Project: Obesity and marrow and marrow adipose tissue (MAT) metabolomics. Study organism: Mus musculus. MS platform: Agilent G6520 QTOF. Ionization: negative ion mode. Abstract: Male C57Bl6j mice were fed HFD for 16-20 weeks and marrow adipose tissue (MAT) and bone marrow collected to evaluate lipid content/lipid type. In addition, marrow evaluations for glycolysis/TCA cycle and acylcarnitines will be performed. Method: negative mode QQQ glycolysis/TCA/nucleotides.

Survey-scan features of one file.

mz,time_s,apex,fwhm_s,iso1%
1088.603,536,1.6e3,17,-
590.937,537,3.7e3,17,-
1036.635,537,1.8e3,20,-
518.865,537,1.6e3,45,-
412.902,538,2.5e3,186,-
632.851,538,2.1e3,22,-
730.759,538,2.0e3,6,-
934.690,538,1.7e3,10,-
1006.662,538,1.7e3,16,-
1158.571,539,2.0e3,13,-
936.679,539,1.7e3,18,-
508.851,539,1.7e3,8,-
906.696,539,1.6e3,27,-
556.861,540,2.7e3,17,-
1120.600,540,1.6e3,21,-
990.640,541,1.9e3,14,-
872.699,541,1.7e3,18,-
568.891,541,1.5e3,7,-
1084.608,541,1.5e3,15,-
148.982,542,2.3e3,24,-
486.893,542,1.8e3,72,-
704.890,543,4.0e3,10,-
362.901,543,3.3e3,106,-
224.935,543,2.8e3,227,-
810.802,543,2.3e3,17,-
1022.659,543,2.1e3,5,-
734.801,543,2.0e3,7,-
1047.630,543,1.9e3,6,-
792.786,543,1.9e3,22,-
1128.619,543,1.9e3,19,-
470.859,543,1.8e3,120,-
966.670,543,1.8e3,26,-
1144.584,543,1.8e3,15,-
1094.608,543,1.8e3,12,-
1126.582,543,1.7e3,29,-
960.683,543,1.7e3,32,-
1026.631,543,1.6e3,14,-
1153.584,543,1.6e3,28,-
1018.632,543,1.6e3,22,-
680.955,544,4.1e3,31,-
680.857,544,4.0e3,7,-
662.906,544,3.2e3,29,-
816.735,544,3.1e3,17,-
1106.589,544,2.9e3,17,-
280.897,544,2.6e3,178,-
998.634,544,2.6e3,32,-
402.893,544,2.4e3,96,-
143.023,544,2.4e3,107,-
874.715,544,2.4e3,9,-
662.823,544,2.3e3,9,-
1086.629,544,2.2e3,27,-
868.790,544,2.0e3,9,-
844.824,544,2.0e3,10,-
1030.630,544,2.0e3,15,-
876.702,544,1.9e3,7,-
918.680,544,1.9e3,13,-
1040.623,544,1.9e3,17,-
1078.589,544,1.8e3,12,-
1156.567,544,1.8e3,40,-
534.883,544,1.8e3,9,-
886.710,544,1.8e3,15,-
1002.628,544,1.7e3,13,-
976.637,544,1.7e3,11,-
542.835,544,1.7e3,32,-
1019.634,544,1.7e3,22,-
1162.573,544,1.7e3,18,-
1074.615,544,1.6e3,30,-
900.688,544,1.6e3,10,-
1142.580,544,1.5e3,26,-
1080.612,544,1.5e3,19,-
965.661,544,1.5e3,27,-
614.976,545,6.1e3,9,-
622.914,545,4.9e3,27,-
656.894,545,3.9e3,24,-
622.821,545,3.5e3,14,-
710.784,545,3.0e3,10,-
836.700,545,2.7e3,17,-
686.848,545,2.5e3,27,-
730.720,545,2.4e3,15,-
884.694,545,2.4e3,5,-
860.716,545,2.2e3,8,-
940.680,545,2.1e3,26,-
1052.606,545,2.0e3,10,-
556.788,545,2.0e3,6,-
1166.553,545,1.7e3,39,-
946.677,545,1.7e3,23,-
908.694,545,1.7e3,16,-
566.798,545,1.7e3,16,-
954.642,545,1.6e3,6,-
1064.636,545,1.6e3,7,-
238.967,545,1.6e3,18,-
566.892,545,1.6e3,18,-
868.922,545,1.6e3,18,-
640.832,545,1.6e3,10,-
1056.626,545,1.6e3,8,-
1016.641,545,1.6e3,16,-
730.812,545,1.6e3,8,-
804.780,545,1.6e3,7,-
94.926,546,6.7e3,208,-
468.863,546,2.9e3,117,-
768.871,546,2.7e3,25,-
1072.618,546,2.0e3,18,-
934.661,546,1.9e3,20,64
1004.658,546,1.9e3,9,-
119.035,546,1.8e3,23,-
195.054,546,1.8e3,8,-
600.844,546,1.7e3,6,-
1096.609,546,1.7e3,22,-
812.726,546,1.7e3,9,-
888.682,546,1.7e3,10,-
149.047,546,1.7e3,15,-
552.854,546,1.6e3,11,-
1044.617,546,1.6e3,8,-
652.803,547,2.4e3,7,-
734.812,547,1.9e3,9,-
1130.578,547,1.9e3,10,-
890.679,547,1.7e3,16,-
1038.617,547,1.6e3,6,-
972.650,547,1.6e3,10,-
894.664,548,2.3e3,10,-
1104.594,548,2.0e3,18,-
320.890,548,1.9e3,188,-
552.861,548,1.8e3,35,-
922.677,549,2.1e3,10,-
876.692,549,1.8e3,4,-
744.857,550,2.0e3,7,-
1058.603,550,1.8e3,10,-
238.969,551,1.7e3,30,-
99.007,552,3.9e3,257,-
704.915,554,2.0e3,18,-
816.720,558,2.7e3,9,-
556.861,559,2.1e3,16,-
614.986,561,4.6e3,18,-
590.944,562,2.7e3,8,-
614.900,562,2.3e3,11,-
704.822,562,2.2e3,8,-
778.731,562,2.1e3,9,-
193.000,562,1.9e3,5,-
280.124,562,1.9e3,7,-
157.013,562,1.8e3,10,-
978.638,562,1.7e3,7,-
954.628,562,1.6e3,9,-
598.858,563,3.4e3,9,-
662.823,563,2.0e3,7,-
846.661,563,1.8e3,12,-
898.713,563,1.5e3,8,-
812.712,564,2.0e3,8,-
576.750,564,1.8e3,10,-
984.633,564,1.7e3,12,-
1058.579,565,2.1e3,43,51
752.832,565,1.8e3,5,-
759.699,565,1.7e3,5,-
492.826,566,2.5e3,86,-
1164.534,566,2.1e3,9,-
508.850,566,1.9e3,7,-
294.621,568,4.3e3,9,-
734.803,568,1.6e3,21,-
1162.564,568,1.6e3,9,-
1052.603,569,2.4e3,74,-
916.667,569,2.2e3,73,-
892.661,569,2.1e3,10,-
1126.574,569,2.0e3,64,-
1144.585,569,2.0e3,63,-
1148.578,569,1.8e3,70,-
1196.562,569,1.5e3,62,-
788.678,570,2.8e3,9,-
1042.621,570,2.3e3,74,-
918.652,570,2.2e3,21,-
1178.566,570,2.2e3,71,-
889.653,570,2.1e3,71,-
1164.541,570,2.1e3,91,-
538.844,570,1.8e3,97,-
1188.549,570,1.7e3,81,73
1051.601,570,1.6e3,73,-
1126.582,570,1.5e3,11,-
942.650,571,3.8e3,48,41
752.749,571,3.6e3,25,-
912.664,571,2.4e3,42,-
1101.586,571,2.4e3,49,-
878.681,571,2.0e3,85,-
906.715,571,1.8e3,19,-
1002.614,571,1.8e3,65,-
1129.578,571,1.6e3,75,-
482.874,572,6.6e3,79,-
876.676,572,3.0e3,73,-
1096.595,572,2.4e3,75,-
832.692,572,2.3e3,12,-
1070.628,572,2.2e3,9,-
805.708,572,2.1e3,67,-
938.650,572,2.0e3,58,-
995.628,572,1.9e3,17,-
1176.590,572,1.9e3,69,-
1078.588,572,1.9e3,56,-
837.670,572,1.8e3,46,-
850.714,572,1.8e3,91,-
1184.552,572,1.7e3,67,-
1020.618,572,1.6e3,30,-
1128.589,572,1.6e3,39,-
622.826,573,2.9e3,11,-
348.072,573,2.7e3,12,-
149.046,573,2.4e3,9,-
1076.603,573,2.4e3,72,-
779.699,573,2.3e3,17,-
1182.566,573,2.2e3,63,-
1066.614,573,2.1e3,65,94
1022.638,573,1.9e3,23,-
1054.596,573,1.7e3,55,-
534.820,573,1.6e3,24,-
326.091,574,4.6e3,12,-
970.669,574,4.2e3,62,-
940.653,574,3.7e3,66,-
988.669,574,3.5e3,10,-
1192.569,574,3.1e3,70,-
1036.649,574,2.8e3,10,-
1153.578,574,2.7e3,64,-
806.699,574,2.6e3,67,-
989.646,574,2.4e3,69,-
1024.621,574,2.4e3,99,-
1050.607,574,2.4e3,76,-
556.848,574,1.9e3,9,-
1177.573,574,1.8e3,63,-
1160.559,574,1.6e3,30,-
1017.635,574,1.5e3,24,-
646.795,575,4.7e3,78,-
492.825,575,3.0e3,104,-
1100.589,575,2.4e3,72,-
908.669,575,2.3e3,69,-
1119.594,575,2.0e3,60,-
808.686,575,1.9e3,39,-
861.669,575,1.9e3,83,-
956.681,575,1.8e3,11,-
829.705,575,1.7e3,41,-
368.896,576,6.4e3,138,-
1036.653,576,3.4e3,59,-
826.703,576,3.0e3,18,-
777.715,576,2.9e3,67,-
831.681,576,2.7e3,69,-
1072.603,576,2.2e3,27,-
1041.635,576,2.0e3,19,-
452.894,576,2.0e3,178,-
1125.578,576,1.9e3,69,-
1095.604,576,1.9e3,55,-
907.676,576,1.7e3,10,-
1179.560,576,1.7e3,60,-
1162.551,576,1.6e3,28,-
540.830,577,5.5e3,104,-
1000.608,577,4.3e3,76,-
859.684,577,2.6e3,67,-
1014.632,577,2.5e3,68,-
694.795,577,2.4e3,12,-
966.640,577,2.2e3,15,71
890.653,577,2.1e3,35,-
668.771,577,2.0e3,73,-
1099.602,577,1.8e3,49,-
1020.611,577,1.7e3,51,-
1040.608,577,1.7e3,88,-
935.666,577,1.6e3,54,-
976.622,577,1.6e3,12,-
866.672,577,1.5e3,16,-
1154.572,578,6.0e3,70,-
858.718,578,3.9e3,75,-
768.717,578,3.8e3,69,-
994.628,578,2.7e3,67,-
772.719,578,2.4e3,70,-
1136.597,578,2.2e3,71,-
1022.627,578,2.1e3,62,-
937.648,578,2.1e3,61,-
734.796,578,2.0e3,58,-
808.675,578,1.9e3,9,-
909.666,578,1.8e3,35,-
1108.576,578,1.8e3,25,-
774.728,578,1.7e3,56,-
518.860,578,1.7e3,41,-
1146.571,578,1.6e3,36,-
1172.582,578,1.5e3,14,100
1048.609,579,6.7e3,71,33
1028.643,579,5.9e3,68,-
165.041,579,5.0e3,27,-
588.836,579,4.9e3,81,-
990.636,579,3.2e3,69,51
1156.564,579,2.6e3,19,-
426.856,579,2.4e3,98,-
946.677,579,1.9e3,19,-
428.854,579,1.9e3,147,-
380.260,579,1.8e3,9,-
1056.598,579,1.7e3,38,-
976.634,579,1.6e3,13,-
450.897,580,5.2e3,186,-
874.679,580,3.7e3,76,37
370.894,580,2.5e3,116,-
865.672,580,2.4e3,70,-
1043.614,580,2.3e3,70,-
855.682,580,2.3e3,64,87
952.613,580,2.0e3,49,-
1037.639,580,1.9e3,66,-
803.698,580,1.8e3,65,-
686.789,580,1.7e3,15,-
542.834,580,1.7e3,23,-
849.703,580,1.7e3,36,-
757.702,580,1.6e3,68,-
286.064,580,1.5e3,9,-
839.668,580,1.5e3,54,-
730.715,581,4.5e3,74,-
988.657,581,3.5e3,68,-
998.612,581,3.5e3,83,-
812.687,581,3.0e3,67,-
1086.605,581,2.9e3,78,-
367.885,581,2.8e3,51,-
801.706,581,2.5e3,66,-
807.684,581,2.4e3,50,-
1124.587,581,2.2e3,71,-
616.751,581,1.7e3,8,-
923.647,581,1.6e3,68,-
1064.617,581,1.5e3,24,-
522.867,582,3.9e3,90,-
1047.614,582,3.0e3,70,-
964.669,582,2.7e3,66,-
1030.635,582,2.7e3,70,-
753.723,582,2.6e3,68,-
436.866,582,2.5e3,104,-
781.704,582,2.4e3,68,-
773.720,582,2.4e3,62,-
965.647,582,2.3e3,67,-
646.871,582,2.2e3,11,-
694.788,582,2.2e3,52,-
1186.559,582,1.7e3,42,-
608.800,582,1.7e3,22,-
508.846,582,1.7e3,7,-
1013.642,582,1.6e3,15,-
728.722,583,6.0e3,72,-
884.674,583,4.0e3,77,46
826.699,583,3.0e3,56,-
932.664,583,3.0e3,68,-
860.683,583,2.9e3,75,-
941.647,583,2.8e3,69,-
1104.579,583,2.8e3,72,-
1018.625,583,2.6e3,62,-
1158.561,583,2.2e3,66,-
854.686,583,2.1e3,65,-
1044.611,583,1.9e3,74,-
1002.606,583,1.7e3,7,-
1134.605,584,4.5e3,67,-
982.639,584,2.9e3,76,-
1038.621,584,2.5e3,70,-
723.743,584,2.2e3,67,-
961.647,584,2.1e3,68,88
1072.607,584,2.0e3,61,-
700.737,584,2.0e3,56,-
822.695,584,2.0e3,57,-
960.650,584,2.0e3,77,-
1071.608,584,1.9e3,64,-
699.739,584,1.9e3,65,-
863.669,584,1.8e3,67,-
1094.618,584,1.7e3,52,-
894.644,585,3.1e3,81,-
719.748,585,2.5e3,67,-
917.647,585,2.4e3,70,-
913.652,585,2.3e3,39,-
966.649,585,2.2e3,71,-
456.841,585,2.1e3,74,-
993.636,585,1.9e3,72,-
754.726,585,1.9e3,62,-
1077.589,585,1.8e3,81,-
1150.578,585,1.6e3,86,-
498.902,586,5.0e3,165,-
347.889,586,3.5e3,30,-
802.703,586,2.9e3,66,-
888.663,586,2.4e3,74,-
835.683,586,2.4e3,67,-
724.738,586,2.2e3,55,-
1090.601,586,2.1e3,63,-
576.754,586,2.1e3,9,-
1019.614,586,2.0e3,71,-
796.723,586,1.8e3,51,-
800.754,586,1.8e3,70,-
1013.632,586,1.7e3,67,-
714.758,586,1.7e3,64,-
1029.617,586,1.6e3,48,-
821.700,586,1.6e3,45,-
864.714,587,6.7e3,67,-
836.678,587,5.1e3,73,-
576.745,587,2.1e3,15,-
1102.582,587,2.0e3,89,-
817.703,587,1.9e3,22,-
514.799,587,1.6e3,83,-
701.723,587,1.5e3,38,-
579.447,588,3.3e3,15,43
752.744,588,3.3e3,57,-
825.720,588,2.9e3,67,-
936.653,588,2.4e3,67,-
1120.594,588,1.9e3,76,-
902.679,588,1.7e3,58,-
1094.614,588,1.7e3,26,-
278.227,589,5.0e3,16,34
248.897,589,4.2e3,82,-
924.671,589,2.5e3,58,-
840.718,589,2.3e3,16,-
1130.580,589,2.2e3,76,-
893.646,589,2.1e3,71,-
1088.599,589,2.1e3,68,-
